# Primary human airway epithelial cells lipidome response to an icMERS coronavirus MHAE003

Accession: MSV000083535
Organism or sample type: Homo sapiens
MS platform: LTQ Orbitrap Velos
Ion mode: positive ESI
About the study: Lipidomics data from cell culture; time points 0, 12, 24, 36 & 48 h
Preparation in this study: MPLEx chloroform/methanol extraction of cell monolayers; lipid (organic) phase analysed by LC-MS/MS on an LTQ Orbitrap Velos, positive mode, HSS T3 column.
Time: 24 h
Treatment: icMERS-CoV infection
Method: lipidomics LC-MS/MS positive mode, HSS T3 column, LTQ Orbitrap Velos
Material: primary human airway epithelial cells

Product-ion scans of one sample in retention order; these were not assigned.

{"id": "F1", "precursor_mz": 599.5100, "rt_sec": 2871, "data": [[157.1735, 36], [171.1698, 44], [177.1597, 57], [199.1681, 51], [267.3223, 52], [283.3172, 42], [287.3508, 59], [426.6899, 36], [440.6932, 43], [460.6877, 38], [468.6585, 62], [487.5882, 59], [496.7542, 147], [497.6749, 68], [510.7571, 71], [511.8363, 39], [524.6968, 71], [525.6989, 82], [538.7476, 60], [539.7311, 56], [541.5750, 49], [542.7527, 52], [543.5535, 270], [553.8047, 37], [563.7612, 43], [564.8955, 51], [580.7972, 999], [581.7844, 749], [582.7849, 56], [584.8332, 48]]}

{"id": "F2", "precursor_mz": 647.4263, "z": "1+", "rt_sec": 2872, "data": [[479.2343, 61], [535.2966, 539], [591.3590, 999], [647.4217, 934]]}

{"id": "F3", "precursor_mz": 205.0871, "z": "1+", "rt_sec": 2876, "data": [[104.0666, 130], [135.1245, 531], [137.0498, 55], [145.1824, 129], [149.1228, 999], [163.0972, 555], [188.1662, 88]]}

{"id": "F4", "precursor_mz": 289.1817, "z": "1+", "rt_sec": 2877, "data": [[107.1408, 417], [109.1452, 644], [114.9249, 85], [161.1606, 213], [167.1317, 246], [201.2371, 91], [203.1620, 181], [205.2296, 999], [215.0626, 219], [217.2152, 141], [225.2282, 166], [230.2208, 158], [231.2412, 216], [243.2437, 207], [248.1315, 103], [272.2995, 602]]}

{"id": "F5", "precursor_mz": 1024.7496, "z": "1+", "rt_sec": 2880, "data": [[227.2000, 936], [255.2311, 447], [283.2626, 999]]}

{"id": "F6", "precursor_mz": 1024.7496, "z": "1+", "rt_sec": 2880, "data": [[255.3203, 999], [256.0196, 128], [327.3939, 39], [359.4305, 43], [487.4967, 84], [513.7418, 30], [531.5425, 59], [538.8295, 67], [543.6447, 81], [587.6455, 84], [725.8215, 32], [1007.2712, 113], [1008.0625, 499]]}

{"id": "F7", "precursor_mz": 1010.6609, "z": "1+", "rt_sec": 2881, "data": [[353.2612, 34], [366.9174, 52], [389.6950, 34], [392.0782, 35], [439.5192, 43], [468.2895, 40], [497.9724, 53], [506.7462, 246], [547.6987, 55], [576.8908, 62], [637.0779, 45], [645.7108, 45], [676.8035, 35], [704.6937, 48], [728.0775, 49], [779.1271, 52], [789.7971, 47], [810.8917, 42], [825.8934, 39], [830.7825, 38], [848.0193, 53], [872.1075, 36], [873.1796, 44], [880.8561, 41], [882.2738, 66], [898.0032, 186], [899.1632, 309], [937.2126, 36], [957.8722, 101], [964.8575, 45], [965.9237, 46], [966.9534, 112], [979.1404, 140], [992.2535, 110], [993.0674, 999], [993.9636, 130]]}

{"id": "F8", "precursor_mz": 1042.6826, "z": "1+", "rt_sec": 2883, "data": [[538.7546, 171], [556.7411, 999], [557.4791, 37], [718.2339, 39], [718.8613, 185], [880.3586, 87], [881.0070, 350], [951.6298, 145], [1025.0013, 91]]}

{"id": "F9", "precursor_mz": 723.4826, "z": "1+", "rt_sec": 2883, "data": [[103.0393, 71], [146.9814, 104], [184.0726, 999], [185.0761, 152], [186.0774, 83], [309.2798, 117], [319.3542, 55], [404.0012, 48], [433.4118, 72], [540.4739, 630], [642.7495, 42], [664.4612, 199]]}

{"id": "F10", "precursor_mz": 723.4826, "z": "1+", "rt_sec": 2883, "data": [[184.0945, 167], [185.0426, 32], [340.3818, 46], [390.4276, 275], [391.4231, 68], [450.6805, 52], [482.4769, 66], [537.6927, 30], [538.9189, 54], [540.7345, 50], [581.8906, 75], [582.9445, 43], [596.7952, 72], [609.6768, 91], [623.8746, 31], [624.8152, 50], [625.9540, 43], [647.6888, 60], [659.8765, 43], [660.8508, 53], [663.7830, 135], [664.7570, 999], [665.7716, 134], [666.6705, 47], [667.6440, 42], [677.0350, 40], [677.8937, 30], [704.8807, 245], [705.7638, 559], [706.7190, 154]]}

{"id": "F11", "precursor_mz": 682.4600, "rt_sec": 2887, "data": [[142.0815, 267], [163.1960, 118], [336.2627, 166], [344.4172, 415], [381.4029, 203], [484.3613, 83], [503.3422, 175], [517.6907, 516], [589.0668, 190], [606.7711, 463], [618.8592, 542], [619.6598, 154], [626.6672, 439], [637.6583, 206], [663.8208, 999], [664.7422, 655], [665.7377, 655], [673.7771, 796]]}

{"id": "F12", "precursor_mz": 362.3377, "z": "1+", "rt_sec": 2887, "data": [[91.0565, 11], [109.1010, 37], [126.1282, 10], [131.0418, 12], [166.1645, 11], [177.8266, 9], [232.0922, 10], [285.1998, 9], [362.3391, 999]]}

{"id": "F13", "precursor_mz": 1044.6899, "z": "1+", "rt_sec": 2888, "data": [[498.7266, 31], [522.8356, 33], [538.8251, 158], [539.7506, 154], [540.7722, 109], [556.6846, 642], [557.7212, 978], [558.7021, 999], [559.6143, 34], [718.6912, 101], [719.9270, 351], [720.8120, 263], [821.6057, 30], [823.6550, 48], [880.9845, 116], [881.9585, 269], [882.9020, 755], [925.4221, 45], [932.2104, 41], [953.2561, 42], [953.8988, 119], [1026.9531, 300], [1028.2705, 33]]}

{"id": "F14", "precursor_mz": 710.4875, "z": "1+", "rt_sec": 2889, "data": [[479.2340, 38], [495.2637, 37], [497.2442, 155], [535.2960, 244], [553.3066, 332], [591.3586, 667], [609.3684, 282], [647.4210, 999], [665.4305, 93]]}

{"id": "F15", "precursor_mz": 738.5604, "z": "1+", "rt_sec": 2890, "data": [[184.1371, 999], [475.4567, 31], [476.4963, 36], [597.7659, 37], [675.5637, 42], [693.7009, 76], [720.7876, 70]]}

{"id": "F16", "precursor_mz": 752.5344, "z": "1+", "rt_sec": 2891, "data": [[184.1322, 999], [184.8200, 186], [363.4488, 289], [390.4817, 848], [486.4814, 46], [568.7668, 51], [569.7614, 46], [572.9012, 32], [609.8871, 57], [611.7305, 303], [620.3302, 36], [647.7477, 252], [659.1412, 30], [664.8794, 49], [665.7051, 471], [678.4767, 35], [689.8232, 43], [691.8225, 58], [692.7108, 280], [693.7316, 232], [694.8848, 60], [695.9100, 38], [707.8243, 38], [709.4871, 44], [716.7626, 53], [720.8718, 35], [733.9188, 173], [734.8405, 515], [735.7917, 113]]}

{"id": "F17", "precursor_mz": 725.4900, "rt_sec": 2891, "data": [[361.3854, 334], [364.4380, 999], [365.4146, 461], [366.4062, 31], [583.7571, 140], [584.7448, 112], [609.9323, 37], [623.8056, 42], [626.8640, 62], [627.8632, 59], [647.8658, 40], [648.6968, 64], [664.9366, 82], [665.7651, 593], [666.6945, 400], [667.8260, 65], [669.7240, 48], [682.8121, 32], [706.8077, 404], [707.8210, 424], [708.7065, 89]]}

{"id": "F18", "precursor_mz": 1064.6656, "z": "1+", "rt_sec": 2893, "data": [[527.3408, 40], [902.9261, 999], [903.8997, 349]]}

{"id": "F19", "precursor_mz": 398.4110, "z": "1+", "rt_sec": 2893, "data": [[97.1012, 51], [111.1163, 30], [312.3607, 36], [338.3768, 353], [354.3720, 135], [356.3878, 999], [368.3872, 151], [380.3874, 526]]}

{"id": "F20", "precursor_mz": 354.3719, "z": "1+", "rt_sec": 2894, "data": [[103.1409, 999], [175.1857, 630], [267.2030, 88]]}

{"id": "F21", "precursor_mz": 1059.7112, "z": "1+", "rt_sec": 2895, "data": [[266.9428, 211], [343.3794, 207], [499.2619, 333], [610.7220, 218], [613.9246, 205], [647.6865, 243], [704.6697, 287], [719.8541, 193], [764.7704, 216], [771.9984, 194], [775.7863, 199], [801.8187, 249], [814.1534, 225], [838.7175, 468], [839.5411, 272], [870.2729, 313], [879.8276, 208], [885.8293, 219], [900.8447, 262], [905.9674, 282], [910.9075, 225], [911.9038, 230], [920.1327, 300], [939.8562, 212], [940.8726, 707], [941.9944, 224], [946.8409, 227], [948.0465, 322], [962.0127, 495], [987.6100, 423], [996.6499, 216], [1023.9813, 231], [1025.0251, 300], [1026.0349, 199], [1042.3862, 922], [1043.1500, 999]]}

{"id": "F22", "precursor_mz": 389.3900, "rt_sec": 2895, "data": [[105.1437, 70], [107.1287, 95], [121.1614, 115], [123.1333, 303], [135.1777, 999], [137.1608, 240], [149.1741, 500], [151.1008, 254], [161.1553, 396], [193.0942, 124], [203.2083, 236], [221.2046, 204], [231.2712, 287], [235.2949, 152], [249.2973, 163], [263.2385, 109], [288.2486, 72], [306.2510, 267], [315.3516, 73]]}

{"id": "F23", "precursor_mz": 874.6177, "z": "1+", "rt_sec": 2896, "data": [[210.1979, 373], [365.4180, 49], [575.6832, 38], [614.7061, 52], [688.9261, 52], [689.8776, 999], [690.7758, 32], [761.8531, 59], [762.8745, 49], [814.8793, 54], [840.0007, 44], [840.9750, 57], [843.0591, 31], [855.8818, 47], [856.9192, 204], [857.9613, 58]]}

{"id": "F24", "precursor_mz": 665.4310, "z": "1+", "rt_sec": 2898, "data": [[591.5947, 111], [609.5286, 345], [647.6229, 999]]}

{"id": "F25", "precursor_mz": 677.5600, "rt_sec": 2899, "data": [[184.1078, 999], [184.7866, 194], [565.5414, 53], [621.6132, 79], [659.7431, 124]]}

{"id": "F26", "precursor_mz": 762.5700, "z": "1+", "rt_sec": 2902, "data": [[184.1524, 160], [184.9995, 36], [575.7233, 122], [576.7595, 168], [577.7438, 999], [621.8020, 238], [675.6604, 103], [704.8761, 60], [744.9207, 83]]}

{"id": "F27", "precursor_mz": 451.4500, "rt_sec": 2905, "data": [[95.1136, 302], [109.1311, 607], [123.1316, 849], [125.1483, 637], [129.0924, 130], [137.1660, 425], [139.1580, 430], [151.1367, 999], [153.2004, 303], [165.2018, 525], [167.1475, 168], [171.2153, 236], [191.2319, 277], [207.2159, 348], [281.3235, 204], [295.3636, 129], [309.2392, 345], [391.6504, 276], [394.6522, 231], [395.3912, 375], [416.4686, 131], [432.6549, 751], [434.4817, 526]]}

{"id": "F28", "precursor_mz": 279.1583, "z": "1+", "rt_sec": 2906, "data": [[149.1300, 182], [205.1023, 999], [261.3003, 31]]}

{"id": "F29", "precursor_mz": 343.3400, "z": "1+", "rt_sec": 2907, "data": [[282.3152, 105], [283.3182, 999]]}

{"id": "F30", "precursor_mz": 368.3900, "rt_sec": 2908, "data": [[114.1506, 56], [137.0022, 75], [139.1840, 51], [185.2262, 67], [228.2364, 89], [308.3819, 168], [311.0558, 999], [325.3762, 351], [337.3985, 78], [349.4083, 194]]}

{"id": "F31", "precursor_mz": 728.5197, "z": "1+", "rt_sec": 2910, "data": [[184.1331, 999], [544.6089, 79], [667.6982, 64], [668.6451, 501], [669.6241, 154], [682.7358, 50], [683.6829, 30]]}

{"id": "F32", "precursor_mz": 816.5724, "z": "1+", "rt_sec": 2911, "data": [[241.3058, 33], [390.4357, 34], [505.7317, 32], [539.6938, 84], [562.5891, 45], [571.4340, 40], [575.7449, 56], [599.6493, 80], [627.6875, 52], [631.7488, 999], [644.7738, 37], [655.6597, 44], [661.6172, 32], [675.8147, 105], [687.0105, 31], [700.9020, 41], [703.7601, 50], [704.8629, 169], [714.9237, 53], [718.7864, 46], [722.6696, 35], [728.9319, 63], [729.7616, 71], [731.7684, 48], [739.6605, 52], [742.8556, 54], [756.8284, 63], [757.8241, 65], [758.9515, 121], [760.8630, 32], [780.9635, 69], [781.8562, 38], [782.8680, 97], [784.8551, 116], [798.8328, 588], [799.9185, 307]]}

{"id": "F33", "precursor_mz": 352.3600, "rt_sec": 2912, "data": [[111.9909, 146], [125.1441, 999], [137.1097, 108], [139.1809, 395], [184.1862, 472], [255.1321, 115], [267.2562, 141], [269.2508, 145], [307.6941, 206], [308.6785, 156], [310.3811, 668]]}

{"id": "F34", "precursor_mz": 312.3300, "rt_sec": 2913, "data": [[123.1554, 251], [152.8488, 214], [164.9109, 273], [178.9693, 205], [183.2276, 201], [244.0409, 999], [269.0445, 465], [275.2963, 286], [277.2659, 312], [278.1358, 234]]}

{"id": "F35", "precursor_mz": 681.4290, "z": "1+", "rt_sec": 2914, "data": [[184.0727, 371], [185.0764, 150], [186.0771, 148], [439.2029, 51], [457.1761, 100], [479.2342, 52], [481.2117, 106], [495.2675, 95], [513.2385, 999], [535.2955, 234], [537.2743, 285], [569.3008, 784], [591.3580, 268], [593.3375, 174], [625.3626, 223], [647.4202, 164]]}

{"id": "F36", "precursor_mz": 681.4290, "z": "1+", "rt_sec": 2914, "data": [[569.4814, 150], [624.9500, 66], [625.5743, 999], [626.4831, 35], [647.6476, 127]]}

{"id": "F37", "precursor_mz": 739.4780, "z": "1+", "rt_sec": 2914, "data": [[93.9160, 37], [119.0855, 36], [172.1342, 38], [184.0728, 999], [185.0761, 207], [186.0760, 53], [354.4067, 32], [377.2677, 59], [390.4088, 41], [429.2780, 34], [457.1199, 34], [488.3860, 143], [599.5048, 78]]}

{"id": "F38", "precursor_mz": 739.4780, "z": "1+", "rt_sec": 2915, "data": [[184.1294, 449], [185.1455, 111], [364.3421, 248], [365.3678, 60], [426.5052, 74], [459.4536, 57], [475.5482, 209], [500.5406, 95], [528.6743, 50], [533.7773, 68], [546.5615, 48], [581.4750, 57], [598.5979, 173], [599.6874, 965], [608.8658, 62], [615.7958, 57], [625.4814, 82], [628.9169, 51], [638.6385, 60], [639.7254, 54], [641.6758, 78], [642.6527, 49], [665.7808, 60], [680.0573, 120], [680.9269, 176], [681.7323, 315], [682.7808, 47], [683.8739, 98], [684.7402, 73], [694.8196, 56], [695.6791, 161], [697.7833, 62], [708.7360, 47], [721.7747, 383], [722.7378, 999], [723.7715, 117]]}

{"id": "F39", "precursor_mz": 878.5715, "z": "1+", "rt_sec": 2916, "data": [[196.2099, 129], [458.8107, 54], [475.3967, 78], [506.6031, 61], [549.6438, 56], [585.7200, 59], [590.9174, 54], [618.6311, 61], [629.7667, 57], [649.8762, 69], [701.7185, 67], [716.8275, 84], [737.7001, 70], [763.9731, 59], [765.9113, 103], [766.8551, 224], [791.7180, 78], [793.6667, 394], [801.2141, 80], [802.8973, 97], [804.9218, 88], [808.8740, 80], [818.9247, 212], [819.9670, 108], [820.8081, 93], [822.0767, 66], [832.6854, 134], [833.8510, 413], [834.7064, 72], [842.9677, 138], [843.9487, 158], [844.8143, 80], [849.9916, 56], [851.9304, 112], [860.9312, 999], [861.8723, 175]]}

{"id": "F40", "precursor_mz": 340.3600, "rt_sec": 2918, "data": [[85.0511, 810], [186.9169, 340], [197.1693, 540], [247.2710, 847], [268.2077, 769], [270.3059, 445], [280.3087, 841], [305.9272, 463], [306.7692, 364], [307.8229, 999], [325.1256, 470]]}
